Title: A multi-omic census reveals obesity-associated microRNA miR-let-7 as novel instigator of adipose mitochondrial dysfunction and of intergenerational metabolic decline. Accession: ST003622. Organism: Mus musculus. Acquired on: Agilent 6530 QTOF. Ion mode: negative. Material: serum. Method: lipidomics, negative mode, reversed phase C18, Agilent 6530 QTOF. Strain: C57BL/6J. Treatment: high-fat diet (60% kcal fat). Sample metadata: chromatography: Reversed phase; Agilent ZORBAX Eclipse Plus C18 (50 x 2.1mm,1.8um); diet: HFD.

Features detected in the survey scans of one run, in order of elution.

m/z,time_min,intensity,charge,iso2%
910.390,1.91,1.4e3,-,-
209.009,1.91,1.4e3,-,-
473.364,1.91,1.3e3,-,-
181.075,1.92,3.4e3,-,-
221.023,1.92,2.2e3,-,-
269.091,1.92,1.4e3,-,-
305.221,1.92,1.4e3,-,-
511.365,1.93,2.5e3,1,-
306.030,1.93,1.8e3,-,-
401.138,1.93,1.9e3,-,-
212.102,1.93,1.2e3,-,-
335.037,1.94,1.4e3,-,-
277.189,1.94,1.4e3,-,-
291.201,1.96,1.7e3,-,-
431.175,1.96,1.2e3,-,-
726.316,1.96,1.1e3,-,-
423.152,1.97,1.5e3,-,-
644.320,1.97,1.3e3,-,-
293.053,1.97,1.3e3,-,-
417.038,1.98,1.1e3,-,-
218.937,1.98,2.5e3,-,-
217.126,1.99,2.3e3,-,-
239.204,1.99,1.9e3,-,-
223.145,1.99,1.1e3,-,-
422.144,2.01,1.7e3,-,-
171.100,2.01,1.4e3,-,-
1034.355,2.01,1.1e3,-,-
113.074,2.02,3.2e3,-,-
421.262,2.02,1.1e3,-,-
415.311,2.03,1.3e3,-,-
283.044,2.03,1.3e3,-,-
155.006,2.05,1.7e3,-,-
359.001,2.05,1.6e3,-,-
195.996,2.05,1.1e3,-,-
430.160,2.06,1.3e3,-,-
609.397,2.07,2.1e3,-,-
306.030,2.07,1.8e3,-,-
703.004,2.07,1.4e3,-,-
61.991,2.07,3.6e3,-,-
363.180,2.07,1.8e3,-,-
539.001,2.07,1.8e3,-,-
374.996,2.09,2.5e3,-,-
549.202,2.09,1.2e3,-,-
325.188,2.09,1.1e3,-,-
339.218,2.09,1.1e3,-,-
473.215,2.10,2.6e3,1,-
217.125,2.10,2.3e3,-,-
385.194,2.10,1.8e3,-,-
467.198,2.10,1.5e3,-,-
599.364,2.10,1.3e3,1,-
463.292,2.10,1.2e3,-,-
202.038,2.10,1.1e3,-,-
312.182,2.11,1.4e3,-,-
363.175,2.12,1.5e3,-,-
555.217,2.12,1.4e3,-,-
621.002,2.13,1.5e3,-,-
384.314,2.14,3.3e3,1,-
113.074,2.15,2.9e3,-,-
482.155,2.15,1.2e3,-,-
305.222,2.16,1.2e3,-,-
174.005,2.17,3.1e3,-,-
197.966,2.18,3.0e3,-,-
223.144,2.19,1.3e3,-,-
341.117,2.20,1.7e3,-,-
130.947,2.20,1.3e3,-,-
132.871,2.21,1.5e3,-,-
291.012,2.22,1.7e3,-,-
195.087,2.22,1.7e3,-,-
299.262,2.22,1.2e3,-,-
113.992,2.22,2.3e3,-,-
158.941,2.23,1.9e3,-,-
221.015,2.23,1.6e3,-,-
134.868,2.23,1.5e3,-,-
517.210,2.26,1.3e3,-,-
389.292,2.27,3.4e3,-,-
292.030,2.27,1.2e3,-,-
523.231,2.28,1.9e3,1,-
181.076,2.28,1.7e3,-,-
435.207,2.28,1.3e3,-,-
413.198,2.28,1.2e3,-,-
225.009,2.29,2.3e3,-,-
283.037,2.30,1.3e3,-,-
511.364,2.30,1.2e3,-,-
362.198,2.30,1.2e3,-,-
422.147,2.31,1.8e3,-,-
300.013,2.31,1.5e3,-,-
101.006,2.31,2.2e3,-,-
233.031,2.31,2.1e3,-,-
555.338,2.31,1.2e3,-,-
138.023,2.32,1.6e3,-,-
253.037,2.32,1.2e3,-,-
383.224,2.33,3.1e3,1,-
309.181,2.33,2.6e3,-,-
253.033,2.33,1.5e3,-,-
983.011,2.33,1.2e3,-,-
456.999,2.34,2.0e3,-,-
376.104,2.34,1.9e3,-,-
265.218,2.34,1.8e3,-,-
219.009,2.34,1.5e3,-,-
221.019,2.34,1.5e3,-,-
359.002,2.35,1.3e3,-,-
101.023,2.37,1.3e3,-,-
632.358,2.40,1.2e3,1,-
403.124,2.40,1.1e3,-,-
325.218,2.41,2.6e3,-,-
418.229,2.41,2.5e3,-,-
806.441,2.41,1.7e3,-,-
585.351,2.41,1.6e3,-,-
793.318,2.41,1.1e3,-,-
523.264,2.42,2.6e3,-,-
311.174,2.42,1.9e3,-,-
581.231,2.42,1.8e3,-,-
171.102,2.42,1.6e3,-,-
741.508,2.42,1.6e3,1,-
365.234,2.42,1.3e3,-,-
529.427,2.42,1.3e3,-,-
639.403,2.42,1.2e3,-,-
283.038,2.42,1.1e3,-,-
493.212,2.43,2.0e3,1,-
533.294,2.43,1.9e3,-,-
657.222,2.43,1.3e3,-,-
611.427,2.43,1.2e3,-,-
351.198,2.43,1.1e3,-,-
391.263,2.44,2.7e3,1,-
389.197,2.44,2.6e3,-,-
953.597,2.44,2.2e3,1,-
575.214,2.44,1.5e3,-,-
623.301,2.44,1.1e3,-,-
711.315,2.45,2.4e3,1,-
807.432,2.45,1.5e3,-,-
563.290,2.45,1.5e3,-,-
500.226,2.45,1.2e3,-,-
448.178,2.45,1.1e3,-,-
411.210,2.46,2.3e3,1,-
300.012,2.46,1.3e3,-,-
292.029,2.47,1.4e3,-,-
197.051,2.47,1.3e3,-,-
500.176,2.47,1.2e3,-,-
321.212,2.47,1.2e3,-,-
291.202,2.48,1.7e3,-,-
422.146,2.48,1.6e3,-,-
464.315,2.48,1.3e3,-,-
113.074,2.49,3.0e3,-,-
338.206,2.49,1.4e3,-,-
655.421,2.50,2.7e3,1,21
401.141,2.50,1.5e3,-,-
253.036,2.50,1.4e3,-,-
217.126,2.51,1.9e3,-,-
448.179,2.51,1.2e3,-,-
269.091,2.51,1.1e3,-,-
225.005,2.52,2.1e3,-,-
456.997,2.53,1.5e3,-,-
340.128,2.53,1.4e3,-,-
422.150,2.54,1.5e3,-,-
157.087,2.54,1.1e3,-,-
216.939,2.56,1.6e3,-,-
541.323,2.57,1.1e3,-,-
311.176,2.58,1.3e3,-,-
253.032,2.58,1.1e3,-,-
545.017,2.60,2.4e3,-,-
181.074,2.60,1.6e3,-,-
155.007,2.60,1.5e3,-,-
468.319,2.60,1.2e3,-,-
430.160,2.60,1.1e3,-,-
362.987,2.60,1.1e3,-,-
323.223,2.61,3.2e3,-,-
291.011,2.61,1.6e3,-,-
709.022,2.61,1.2e3,-,-
397.229,2.63,2.1e3,-,-
195.085,2.63,1.5e3,-,-
146.975,2.63,1.4e3,-,-
234.981,2.63,1.1e3,-,-
423.152,2.64,1.9e3,-,-
277.208,2.65,2.2e3,-,-
291.205,2.65,1.7e3,-,-
233.033,2.65,1.6e3,-,-
359.001,2.65,1.3e3,-,-
627.019,2.65,2.1e3,1,-
752.514,2.66,2.2e3,1,29
479.325,2.66,2.0e3,-,-
381.234,2.66,1.3e3,-,-
158.941,2.67,1.9e3,-,-
101.937,2.67,1.4e3,-,-
311.173,2.67,1.4e3,-,-
309.179,2.68,3.6e3,-,-
353.205,2.68,3.1e3,-,-
225.006,2.68,2.0e3,-,-
671.270,2.68,1.9e3,1,50
306.032,2.69,1.6e3,-,-
197.054,2.70,1.6e3,-,-
633.037,2.70,1.3e3,-,-
547.319,2.70,1.1e3,-,-
159.980,2.71,3.0e3,-,-
223.145,2.71,1.2e3,-,-
401.139,2.72,1.7e3,-,-
217.127,2.72,1.7e3,-,-
282.255,2.72,1.7e3,-,-
283.037,2.73,1.3e3,-,-
778.528,2.74,2.7e3,1,-
497.289,2.74,1.4e3,-,-
